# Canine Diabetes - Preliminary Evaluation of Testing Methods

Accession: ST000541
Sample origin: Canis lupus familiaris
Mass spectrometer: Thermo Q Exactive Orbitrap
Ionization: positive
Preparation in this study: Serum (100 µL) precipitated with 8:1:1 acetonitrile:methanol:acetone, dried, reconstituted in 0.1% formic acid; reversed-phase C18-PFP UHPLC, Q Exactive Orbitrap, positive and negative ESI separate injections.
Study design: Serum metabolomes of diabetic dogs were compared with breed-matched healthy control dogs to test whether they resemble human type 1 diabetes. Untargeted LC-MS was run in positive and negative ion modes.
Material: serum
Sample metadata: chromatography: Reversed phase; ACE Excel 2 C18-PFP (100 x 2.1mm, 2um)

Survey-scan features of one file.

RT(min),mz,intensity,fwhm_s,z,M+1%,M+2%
13.11,560.2978,4.3e5,3,-,-,-
13.12,121.0231,2.7e5,3,-,-,-
13.12,302.1315,3.1e5,4,-,-,-
13.12,559.2986,2.2e5,3,2,54,-
13.12,287.1340,8.4e5,4,-,-,-
13.12,120.0253,5.9e5,4,-,-,-
13.12,551.3124,4.0e5,2,2,48,-
13.12,290.6297,3.8e5,3,2,27,-
13.12,302.6297,2.2e5,2,2,29,-
13.12,520.6512,1.8e5,2,-,-,-
13.13,548.2985,6.7e5,2,2,51,-
13.13,560.7989,2.6e5,3,2,103,-
13.13,539.3115,4.4e5,2,2,57,-
13.13,528.3078,2.6e5,2,1,33,-
13.13,547.2984,2.1e5,3,2,60,-
13.14,81.5203,1.2e6,2,-,-,-
13.14,239.1271,6.7e5,2,-,-,-
13.14,197.1531,2.0e5,3,-,-,-
13.14,295.1895,2.9e5,3,1,22,-
13.15,308.2787,3.9e5,6,1,21,-
13.15,291.2521,2.6e5,6,-,-,-
13.15,263.1998,2.2e5,2,1,20,-
13.17,92.5031,1.8e5,2,-,-,-
13.17,70.0124,1.8e5,5,-,-,-
13.17,74.0600,4.7e5,26,-,-,-
13.18,228.2680,5.7e5,7,1,18,-
13.18,89.5066,1.2e6,5,-,-,-
13.18,110.9886,1.9e5,4,-,-,-
13.19,104.0301,4.5e5,23,1,12,-
13.19,92.5031,1.8e5,2,-,-,-
13.19,140.0679,1.2e6,12,1,7,-
13.19,297.2416,2.3e5,2,1,17,-
13.19,99.0137,1.8e5,7,-,-,-
13.20,91.0083,2.0e5,1,-,-,-
13.20,89.5066,1.2e6,1,-,-,-
13.20,89.0081,5.1e5,4,-,-,-
13.21,84.0637,4.2e5,4,-,-,-
13.21,111.0518,1.9e5,3,-,-,-
13.21,82.0221,1.7e5,20,-,-,-
13.21,570.3540,6.7e5,3,1,39,8
13.21,89.0081,5.2e5,1,-,-,-
13.21,199.1687,4.2e5,3,1,12,-
13.21,313.2341,2.7e5,7,1,18,-
13.21,91.0082,2.2e5,1,-,-,-
13.23,92.5031,1.9e5,2,-,-,-
13.23,91.0274,2.0e5,14,-,-,-
13.23,97.5144,2.1e5,8,-,-,-
13.25,396.3308,2.1e5,3,1,31,-
13.25,110.5219,1.0e6,25,-,-,-
13.25,111.5187,5.5e5,84,-,-,-
13.25,454.2916,4.7e5,3,1,28,-
13.25,99.0137,1.9e5,3,-,-,-
13.25,89.0080,5.0e5,1,-,-,-
13.26,528.3073,3.6e5,2,1,36,12
13.26,109.0225,8.1e5,25,-,-,-
13.26,89.0081,5.5e5,2,-,-,-
13.26,91.0083,2.3e5,3,-,-,-
13.26,110.9891,2.2e5,6,-,-,-
13.27,273.2413,1.7e5,2,1,18,-
13.27,255.2309,5.7e5,2,1,18,-
13.27,167.0124,1.1e6,23,-,-,-
13.27,508.3387,4.1e5,4,-,-,-
13.29,91.0083,2.5e5,2,-,-,-
13.30,89.5066,1.4e6,3,-,-,-
13.30,111.0509,2.1e5,9,-,-,-
13.30,92.5031,2.0e5,5,-,-,-
13.30,167.9981,1.7e5,78,-,-,-
13.30,116.5240,3.1e5,23,-,-,-
13.30,352.3054,2.5e5,3,1,23,-
13.31,91.0081,2.1e5,1,-,-,-
13.31,119.0134,1.8e5,23,1,9,-
13.32,89.0080,5.2e5,2,-,-,-
13.32,302.3043,7.3e5,3,1,24,-
13.32,99.0137,1.7e5,6,-,-,-
13.33,546.3538,7.1e5,3,1,30,7
13.33,193.5035,1.9e5,23,-,-,-
13.34,313.6400,4.5e5,3,2,39,-
13.34,304.6538,3.3e5,3,2,41,-
13.34,314.6378,1.9e5,2,2,36,-
13.34,592.3359,2.8e5,2,1,38,-
13.35,92.5031,2.2e5,1,-,-,-
13.35,313.2342,2.2e5,5,1,18,-
13.35,308.2784,3.1e5,3,1,16,-
13.36,89.5065,1.3e6,4,-,-,-
13.36,267.1710,2.5e5,2,1,21,-
13.36,295.6472,3.0e5,3,-,-,-
13.37,296.1457,6.2e5,4,2,30,-
13.37,317.6587,4.5e5,4,2,35,-
13.37,89.0080,4.9e5,2,-,-,-
13.37,504.3070,2.9e5,2,1,30,-
13.37,267.6456,2.4e5,4,2,37,-
13.37,184.0730,2.2e5,3,-,-,-
13.38,288.1593,8.9e5,4,2,33,-
13.38,84.0637,5.6e5,10,-,-,-
13.38,298.1433,5.2e5,4,2,39,-
13.38,318.6564,2.0e5,3,1,23,-
13.38,370.2938,3.6e5,3,1,26,-
13.39,167.0699,1.1e6,2,1,11,-
13.39,89.0080,5.0e5,1,-,-,-
13.39,92.5031,2.0e5,3,-,-,-
